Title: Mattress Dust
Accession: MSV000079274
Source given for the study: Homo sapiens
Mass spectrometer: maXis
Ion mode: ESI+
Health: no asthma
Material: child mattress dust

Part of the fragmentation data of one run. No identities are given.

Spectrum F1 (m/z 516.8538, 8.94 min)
- VS (>60%): 333.1848	177.1110	133.0848
- S (25-60%): 443.3037	377.2141	221.1356	144.0770
- M (5-25%): 507.2745	430.3906	419.2263	391.1860	331.1710	311.2874	289.1619	188.1046	178.1204	134.0858	102.0660

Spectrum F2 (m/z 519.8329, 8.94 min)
- VS (>60%): 519.8315
- S (25-60%): 517.3690
- M (5-25%): 333.1845	289.1606	177.1132	144.0749	133.0852	131.0690
- W (<5%): 413.2889	397.1386	377.2133	331.1754

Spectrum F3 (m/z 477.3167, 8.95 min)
- VS (>60%): 477.3160
- M (5-25%): 475.8028	475.3074	474.3503
- W (<5%): 337.1541

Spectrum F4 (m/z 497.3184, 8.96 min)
- VS (>60%): 497.3186
- M (5-25%): 377.2146	333.1887	177.1113	166.0871	144.0760
- W (<5%): 495.8112	495.3187	494.3025	481.2688	463.2523	421.2435	419.2292	378.2132	375.1925	289.1603	287.1468	221.1380	188.1009	133.0864

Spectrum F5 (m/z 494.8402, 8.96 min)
- VS (>60%): 377.2113	333.1853	177.1122	133.0861
- S (25-60%): 481.2647	419.2220	289.1588	221.1383	210.1124	188.1022	144.0766
- M (5-25%): 463.2509	429.2744	420.2357	371.2433	166.0919	155.0985	124.0796	97.1008

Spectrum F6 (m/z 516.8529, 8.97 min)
- VS (>60%): 311.2927	188.1023	177.1086	144.0752	133.0846
- S (25-60%): 377.2118	333.1878	289.1586	261.2177	166.0892	165.0900

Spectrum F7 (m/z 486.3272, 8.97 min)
- VS (>60%): 333.1801	177.1095	133.0858
- S (25-60%): 413.2854	377.2156	311.2945

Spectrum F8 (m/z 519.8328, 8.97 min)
- VS (>60%): 519.8306	517.3685
- M (5-25%): 359.2095	177.1131	144.0760	133.0851

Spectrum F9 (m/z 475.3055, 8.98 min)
- VS (>60%): 475.3048
- M (5-25%): 473.3435	289.1606	177.1108	166.0893	133.0859
- W (<5%): 472.7988	472.2888	437.2293	399.2658	375.2126	333.1878	331.1770	311.2923	261.1261	199.0901	155.0662	144.0764	134.0919

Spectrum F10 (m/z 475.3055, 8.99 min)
- VS (>60%): 475.3041
- M (5-25%): 473.3427	333.1888	133.0856
- W (<5%): 472.7951	472.2973	463.2526	437.2345	419.2254	377.2068	290.1658	289.1593	188.1010	177.1131	166.0909	144.0754

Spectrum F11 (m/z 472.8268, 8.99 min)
- VS (>60%): 377.2126	333.1862	177.1117	144.0766	133.0850
- S (25-60%): 463.2426	419.2265	375.1951	331.1724	289.1612	221.1360	166.0905	121.0646
- M (5-25%): 437.2379	399.2755	378.2156	261.2215	261.1317

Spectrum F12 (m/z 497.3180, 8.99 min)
- VS (>60%): 497.3165
- M (5-25%): 494.8121	481.2533	289.1631	221.1373	144.0749	133.0844
- W (<5%): 166.0908

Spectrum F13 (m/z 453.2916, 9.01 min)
- VS (>60%): 453.2890
- M (5-25%): 450.2816	377.2091	177.1116	133.0872
- W (<5%): 451.2758	450.7889	437.2318	399.2690	385.2530	375.1965	334.1903	333.1837	289.1596	144.0782

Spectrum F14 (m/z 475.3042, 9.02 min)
- VS (>60%): 475.3030
- M (5-25%): 473.3409	473.2948	472.7931	472.2957	375.2069	333.1860	311.2917	177.1109	133.0857

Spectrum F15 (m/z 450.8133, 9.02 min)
- VS (>60%): 377.2088	289.1593	177.1108	133.0873
- S (25-60%): 437.2337	435.2088	421.2451	333.1858	331.1722	221.1357	166.0858	144.0753

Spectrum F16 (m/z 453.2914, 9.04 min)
- VS (>60%): 453.2916
- S (25-60%): 337.3084
- M (5-25%): 450.7813	338.3169	333.1885	289.1627	177.1131	133.0847

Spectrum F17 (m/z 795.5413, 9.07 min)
- VS (>60%): 795.5415

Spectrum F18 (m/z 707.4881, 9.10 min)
- VS (>60%): 707.4897
- W (<5%): 707.9142	707.6566

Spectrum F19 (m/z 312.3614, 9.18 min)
- VS (>60%): 312.3617
- W (<5%): 296.3318

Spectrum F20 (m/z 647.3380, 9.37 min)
- VS (>60%): 647.3398
- M (5-25%): 527.3872
- W (<5%): 528.3900

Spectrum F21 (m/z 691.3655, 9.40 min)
- VS (>60%): 691.3654
- W (<5%): 572.4205	571.4080

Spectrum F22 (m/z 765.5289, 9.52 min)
- VS (>60%): 765.5306

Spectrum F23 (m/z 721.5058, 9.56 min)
- VS (>60%): 721.5050
- W (<5%): 133.0837

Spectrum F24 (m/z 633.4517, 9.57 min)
- VS (>60%): 633.4506

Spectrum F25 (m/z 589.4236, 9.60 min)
- VS (>60%): 589.4280
- W (<5%): 411.3610

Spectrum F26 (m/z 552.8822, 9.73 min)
- VS (>60%): 377.2065	177.1118	133.0858
- S (25-60%): 421.2394	333.1884	221.1387	188.1047	166.0866	144.0733

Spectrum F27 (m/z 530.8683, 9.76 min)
- VS (>60%): 377.2092	177.1108	144.0751	133.0855
- S (25-60%): 419.2251	413.2794	333.1869	289.1625	221.1333	155.0991

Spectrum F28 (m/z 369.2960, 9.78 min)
- VS (>60%): 369.2968
- M (5-25%): 354.3400	311.2948	283.2583	106.0857

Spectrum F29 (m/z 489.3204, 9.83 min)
- VS (>60%): 489.3203
- M (5-25%): 486.3056	481.2575	437.2271	377.2094	333.1914	177.1120	166.0908	144.0751	133.0854

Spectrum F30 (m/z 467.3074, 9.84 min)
- VS (>60%): 467.3067
- M (5-25%): 177.1108

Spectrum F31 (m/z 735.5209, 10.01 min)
- VS (>60%): 735.5204
- W (<5%): 650.4142

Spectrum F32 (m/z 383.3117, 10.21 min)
- VS (>60%): 383.3116
- M (5-25%): 368.3876	338.3792	214.2494

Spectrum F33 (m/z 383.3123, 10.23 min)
- VS (>60%): 383.3125
- W (<5%): 368.3829	338.3805

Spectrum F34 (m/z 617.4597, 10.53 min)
- VS (>60%): 617.4597

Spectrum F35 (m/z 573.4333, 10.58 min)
- VS (>60%): 573.4326

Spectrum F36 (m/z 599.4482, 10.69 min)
- VS (>60%): 599.4469
- M (5-25%): 135.0447

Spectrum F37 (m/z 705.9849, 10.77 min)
- VS (>60%): 210.1164	177.1100	133.0852
- S (25-60%): 465.2702	441.3202	421.2440	377.2132	333.1893	221.1363	166.0891	144.0752	117.0905

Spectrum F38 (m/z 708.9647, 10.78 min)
- VS (>60%): 708.9672
- M (5-25%): 377.2133	188.1024	177.1119	133.0856

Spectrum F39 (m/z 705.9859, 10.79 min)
- VS (>60%): 177.1125	166.0914	144.0772	133.0858
- S (25-60%): 421.2304	377.2089	289.1552	210.1164	188.1018	97.1009

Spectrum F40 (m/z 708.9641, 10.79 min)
- VS (>60%): 708.9640
- M (5-25%): 210.1170	177.1109	166.0902	133.0853
- W (<5%): 333.1886	188.0996	144.0734
